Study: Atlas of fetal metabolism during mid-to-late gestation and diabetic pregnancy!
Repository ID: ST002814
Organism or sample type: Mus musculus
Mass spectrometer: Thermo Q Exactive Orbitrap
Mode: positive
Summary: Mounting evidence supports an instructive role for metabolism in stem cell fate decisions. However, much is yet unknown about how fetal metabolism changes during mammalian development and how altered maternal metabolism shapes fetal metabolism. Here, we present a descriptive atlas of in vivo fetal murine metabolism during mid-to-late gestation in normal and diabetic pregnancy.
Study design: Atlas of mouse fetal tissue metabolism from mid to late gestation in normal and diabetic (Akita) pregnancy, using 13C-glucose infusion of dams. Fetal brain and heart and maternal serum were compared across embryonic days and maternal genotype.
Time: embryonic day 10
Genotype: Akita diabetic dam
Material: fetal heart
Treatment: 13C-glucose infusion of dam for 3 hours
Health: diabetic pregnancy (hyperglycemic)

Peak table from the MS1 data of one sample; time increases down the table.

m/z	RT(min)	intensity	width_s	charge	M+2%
380.859	9.68	2.5e4	58	-	-
189.135	9.68	1.3e4	34	-	-
254.088	9.68	1.3e4	27	-	-
318.178	9.68	1.2e4	17	-	-
254.033	9.68	1.1e4	20	-	-
212.213	9.68	9.0e3	220	-	-
250.181	9.68	5.1e3	34	-	-
100.113	9.73	6.6e4	34	-	-
242.643	9.73	3.2e4	24	-	-
316.962	9.73	2.4e4	65	-	-
725.928	9.73	2.1e4	24	-	-
525.031	9.73	1.7e4	27	-	-
275.935	9.73	1.5e4	62	-	-
605.982	9.73	1.4e4	20	-	-
244.191	9.73	1.3e4	432	-	-
246.986	9.73	1.1e4	31	-	-
426.992	9.73	1.1e4	17	-	-
747.910	9.73	1.0e4	21	-	-
360.884	9.73	9.9e3	51	-	-
229.155	9.73	8.1e3	221	-	-
217.989	9.73	6.5e3	30	-	-
364.066	9.79	1.9e5	20	1	8
571.001	9.79	7.2e4	27	1	17
427.096	9.79	6.9e4	17	-	-
222.109	9.79	6.6e4	21	1	-
134.118	9.79	5.8e4	24	-	-
319.114	9.79	5.4e4	20	-	-
529.987	9.79	4.3e4	27	-	-
284.198	9.79	3.4e4	153	-	-
183.041	9.79	3.1e4	24	-	-
386.048	9.79	3.0e4	20	-	-
627.950	9.79	2.5e4	27	1	-
529.972	9.79	2.4e4	27	1	-
159.041	9.79	2.1e4	17	-	-
212.116	9.79	1.8e4	44	-	-
538.085	9.79	1.8e4	20	-	-
547.001	9.79	9.9e3	20	-	-
348.071	9.79	9.4e3	20	-	-
198.124	9.79	7.6e3	169	-	-
186.197	9.79	6.6e3	132	-	-
